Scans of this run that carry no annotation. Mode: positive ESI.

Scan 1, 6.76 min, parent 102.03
79.018 : 10000; 88.024 : 2300; 84.053 : 706; 88.001 : 516; 91.001 : 456; 83.010 : 391; 81.946 : 381

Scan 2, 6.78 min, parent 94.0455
80.035 : 10000; 82.014 : 7340; 94.042 : 2951

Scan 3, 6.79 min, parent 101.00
83.050 : 10000; 89.003 : 1493; 101.004 : 1388; 82.012 : 655; 98.008 : 316; 96.007 : 298; 87.002 : 285; 82.958 : 254

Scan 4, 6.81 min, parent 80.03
76.999 : 10000

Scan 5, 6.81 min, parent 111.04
88.005 : 10000; 97.010 : 2881; 93.070 : 1373; 83.050 : 430; 79.018 : 420; 91.055 : 370; 83.086 : 315; 78.999 : 251

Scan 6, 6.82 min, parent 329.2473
269.226 : 10000; 311.237 : 9722; 287.237 : 3862; 173.132 : 3772; 111.081 : 3723; 147.117 : 3035; 293.226 : 2969; 161.132 : 2803; 329.247 : 2428; 159.117 : 2231; 267.210 : 1819; 95.086 : 1755; 121.101 : 1488; 145.101 : 1467; 187.148 : 1301; 217.159 : 1035; 123.117 : 967; 107.086 : 931; 119.086 : 848; 135.117 : 844; 211.148 : 833; 81.070 : 828; 213.164 : 827; 171.117 : 825; 149.132 : 823; 185.133 : 811; 223.148 : 798; 199.148 : 793

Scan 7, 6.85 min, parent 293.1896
147.080 : 10000; 173.096 : 7749; 133.101 : 3362; 293.190 : 2954; 171.080 : 1841; 121.065 : 1317; 161.096 : 1261; 105.070 : 1249; 119.086 : 1151; 199.112 : 909; 223.112 : 851; 107.086 : 749; 197.096 : 692; 91.055 : 613; 147.117 : 556; 93.070 : 540; 95.086 : 532; 237.129 : 527; 211.112 : 513; 265.159 : 500; 225.127 : 457; 135.081 : 450; 159.081 : 429; 251.142 : 393; 159.116 : 372; 81.070 : 359; 185.096 : 331; 145.101 : 297

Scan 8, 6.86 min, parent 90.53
88.005 : 10000; 79.018 : 1594; 84.946 : 318; 79.000 : 307

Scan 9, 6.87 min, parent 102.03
79.018 : 10000; 88.024 : 2773; 84.053 : 684; 88.001 : 498; 78.996 : 377

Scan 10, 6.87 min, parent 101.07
83.050 : 10000; 101.071 : 1495; 89.002 : 833; 82.012 : 765; 98.008 : 361; 87.002 : 298; 90.002 : 285; 86.004 : 243; 83.086 : 239

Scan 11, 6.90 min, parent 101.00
83.050 : 10000; 89.002 : 1562; 101.003 : 1158; 82.012 : 920; 98.007 : 389; 86.004 : 280; 83.086 : 272; 89.027 : 257; 87.002 : 254; 77.997 : 229; 77.050 : 211

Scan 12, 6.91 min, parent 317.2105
107.086 : 10000; 153.091 : 8491; 165.127 : 5859; 135.080 : 5366; 317.211 : 3997; 109.101 : 3047; 125.096 : 2463; 81.070 : 1399; 163.112 : 734; 135.117 : 652; 191.142 : 641; 159.117 : 562; 145.102 : 544; 109.065 : 330; 217.159 : 308; 121.102 : 305; 79.055 : 305; 95.050 : 303; 147.117 : 297; 247.134 : 285; 161.133 : 260; 173.132 : 257; 95.086 : 237; 105.070 : 229; 175.148 : 223; 163.075 : 222; 261.100 : 216; 111.080 : 214

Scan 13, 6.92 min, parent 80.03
78.492 : 10000

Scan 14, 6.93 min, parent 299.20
135.080 : 10000; 299.201 : 6416; 281.190 : 2754; 253.195 : 2118; 111.117 : 1885; 109.102 : 1849; 123.117 : 1844; 159.117 : 1788; 95.086 : 1715; 161.133 : 1641; 145.101 : 1576; 281.226 : 1381; 133.101 : 1362; 175.148 : 1276; 187.148 : 1262; 225.128 : 1243; 199.148 : 1237; 197.132 : 1202; 121.101 : 1199; 173.132 : 1185; 157.101 : 1185; 229.122 : 1142; 81.071 : 1090; 171.117 : 1089; 185.133 : 1074; 203.107 : 1074; 191.143 : 1055; 201.164 : 1041

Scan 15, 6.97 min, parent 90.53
88.005 : 10000; 79.018 : 914; 84.946 : 602; 79.000 : 238; 87.005 : 227

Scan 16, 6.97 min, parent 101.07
83.050 : 10000; 101.071 : 1986; 89.003 : 1567; 82.012 : 1342; 84.090 : 543; 90.001 : 472; 87.002 : 418; 98.007 : 294

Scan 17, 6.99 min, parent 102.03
79.018 : 10000; 84.053 : 1351; 88.024 : 1103; 95.098 : 593; 82.961 : 536

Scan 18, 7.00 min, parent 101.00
83.050 : 10000; 89.003 : 2100; 101.004 : 1302; 98.008 : 562; 82.012 : 433; 87.002 : 334

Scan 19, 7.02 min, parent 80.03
78.492 : 10000

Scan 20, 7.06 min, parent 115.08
97.065 : 10000; 79.055 : 628; 82.886 : 297

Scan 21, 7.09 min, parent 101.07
83.050 : 10000; 101.071 : 2820; 89.002 : 1255; 82.012 : 466; 90.001 : 291; 87.001 : 274

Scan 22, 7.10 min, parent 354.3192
131.089 : 10000; 117.073 : 9565; 95.016 : 9058; 75.027 : 5664; 77.006 : 5518; 93.037 : 5146; 79.022 : 3982; 147.083 : 2991; 313.292 : 2515; 121.069 : 1591; 135.083 : 1027; 145.105 : 940; 107.053 : 909; 99.063 : 853; 149.099 : 773; 331.301 : 751; 97.102 : 640; 89.042 : 517; 87.886 : 438; 163.115 : 406; 112.025 : 388; 75.053 : 336

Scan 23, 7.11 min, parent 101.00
83.050 : 10000; 89.003 : 2661; 101.003 : 1874; 98.008 : 582; 87.002 : 497; 82.012 : 307; 78.979 : 227

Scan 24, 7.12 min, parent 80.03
76.999 : 10000

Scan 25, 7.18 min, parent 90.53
88.005 : 10000; 79.019 : 865; 84.946 : 539; 78.999 : 310

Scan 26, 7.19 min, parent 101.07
83.050 : 10000; 101.071 : 2822; 89.003 : 1638; 82.012 : 1052; 90.001 : 840; 98.008 : 496; 87.002 : 469; 83.086 : 333; 77.997 : 261; 83.013 : 216; 93.131 : 212

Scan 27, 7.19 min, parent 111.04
88.005 : 10000; 97.010 : 3579; 93.070 : 599; 78.999 : 328

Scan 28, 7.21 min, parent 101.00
83.050 : 10000; 89.003 : 2366; 101.004 : 1763; 87.002 : 392

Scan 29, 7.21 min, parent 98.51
87.005 : 10000; 81.071 : 3562; 77.999 : 1899; 86.004 : 1489; 90.948 : 873; 96.010 : 858; 79.055 : 478; 76.999 : 463; 95.009 : 265; 80.880 : 206

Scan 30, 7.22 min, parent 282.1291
240.082 : 10000; 212.087 : 4751; 254.134 : 424; 91.055 : 284

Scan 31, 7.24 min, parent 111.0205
88.005 : 10000; 97.010 : 3313; 93.070 : 1034; 78.999 : 244; 83.050 : 203

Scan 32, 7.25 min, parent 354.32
131.089 : 10000; 95.016 : 9326; 117.073 : 8726; 93.037 : 5698; 75.027 : 5537; 77.006 : 5039; 79.022 : 3643; 313.292 : 2450; 147.084 : 2136; 121.068 : 1102; 99.063 : 1019; 149.099 : 988; 145.104 : 947; 135.084 : 858; 83.086 : 736; 107.052 : 661; 113.079 : 641; 168.026 : 547; 163.115 : 523; 89.083 : 485

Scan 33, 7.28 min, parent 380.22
105.034 : 10000; 106.037 : 9321; 107.040 : 3118; 108.041 : 717; 95.049 : 453; 136.121 : 447; 135.117 : 350

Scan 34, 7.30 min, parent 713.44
328.094 : 10000; 329.095 : 5820; 327.099 : 5176; 326.095 : 2666

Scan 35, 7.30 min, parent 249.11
235.098 : 10000; 105.034 : 9043; 226.093 : 4355; 161.096 : 1203; 150.068 : 244

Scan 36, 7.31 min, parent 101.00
83.050 : 10000; 89.002 : 1544; 101.003 : 830; 98.008 : 789; 83.086 : 281; 90.001 : 246; 87.002 : 244; 84.090 : 223

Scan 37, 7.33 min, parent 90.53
88.005 : 10000; 84.946 : 841; 78.999 : 459; 79.018 : 232

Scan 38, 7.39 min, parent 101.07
83.050 : 10000; 101.071 : 2374; 89.002 : 1501; 98.007 : 464; 90.001 : 390; 87.002 : 278

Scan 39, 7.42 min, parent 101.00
83.050 : 10000; 89.002 : 2460; 101.004 : 1113; 98.008 : 934; 90.001 : 436; 82.011 : 315; 81.062 : 218

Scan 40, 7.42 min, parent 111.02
88.005 : 10000; 97.010 : 3237; 87.005 : 454; 93.070 : 392; 91.055 : 303; 79.000 : 257

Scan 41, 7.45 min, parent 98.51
87.005 : 10000; 81.071 : 4534; 77.999 : 3721; 86.004 : 1349; 96.010 : 864; 90.948 : 554; 79.055 : 466; 76.999 : 380; 82.066 : 223

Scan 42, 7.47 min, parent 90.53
88.005 : 10000; 84.946 : 648; 78.999 : 472

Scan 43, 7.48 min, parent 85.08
85.077 : 10000; 85.065 : 2534; 85.040 : 2190; 85.029 : 2168; 84.960 : 547

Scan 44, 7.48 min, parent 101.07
83.050 : 10000; 101.071 : 4036; 89.002 : 2908; 98.008 : 955; 90.001 : 431; 87.002 : 341; 83.086 : 253

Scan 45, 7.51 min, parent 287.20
287.200 : 10000; 191.143 : 6270; 123.081 : 1973; 181.122 : 1967; 135.117 : 1228; 163.112 : 1069; 95.086 : 909; 135.081 : 776; 205.158 : 735; 121.101 : 508; 107.086 : 466; 217.123 : 443; 95.050 : 420; 145.101 : 404; 269.190 : 358; 157.101 : 338; 171.116 : 336; 199.111 : 288; 139.075 : 269; 173.132 : 253; 165.127 : 249; 93.070 : 228; 81.070 : 217; 119.085 : 215; 121.065 : 211; 111.117 : 197; 109.065 : 194; 244.182 : 188

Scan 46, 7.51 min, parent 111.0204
88.005 : 10000; 97.010 : 3430; 93.070 : 400; 78.999 : 327

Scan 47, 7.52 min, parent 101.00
83.050 : 10000; 89.002 : 4009; 101.004 : 1278; 98.008 : 1251; 82.012 : 447; 90.001 : 283; 99.006 : 261

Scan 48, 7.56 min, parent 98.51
87.005 : 10000; 81.070 : 3889; 78.000 : 2258; 86.004 : 1714; 76.999 : 995; 90.948 : 992; 79.055 : 476; 96.010 : 448; 82.066 : 375; 93.947 : 219

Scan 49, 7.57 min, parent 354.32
131.089 : 10000; 95.016 : 9097; 117.073 : 8149; 75.027 : 5811; 77.006 : 5479; 93.037 : 4895; 79.022 : 3218; 147.084 : 2590; 313.292 : 1904; 135.084 : 1632; 107.053 : 1366; 145.104 : 1276; 149.099 : 1234; 99.063 : 1176; 295.281 : 902; 121.068 : 839; 113.078 : 489; 97.102 : 467; 331.303 : 467; 83.086 : 434; 85.102 : 406; 89.042 : 358; 163.115 : 349; 159.120 : 332; 81.001 : 285; 245.229 : 273; 103.058 : 255; 341.170 : 235

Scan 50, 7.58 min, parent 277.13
262.103 : 10000; 277.126 : 7847; 232.070 : 1450; 235.080 : 727; 235.169 : 327

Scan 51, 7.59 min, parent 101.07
83.050 : 10000; 101.071 : 4421; 89.002 : 2749; 90.001 : 1112; 98.007 : 404; 82.011 : 309; 84.089 : 278; 83.086 : 252

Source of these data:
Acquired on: Q Exactive
Run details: method: Q Exactive; run type: standard; dose: 10 uM; material: mixture of 137 standard compounds
Study: 137 Standarts QE No Background
MassIVE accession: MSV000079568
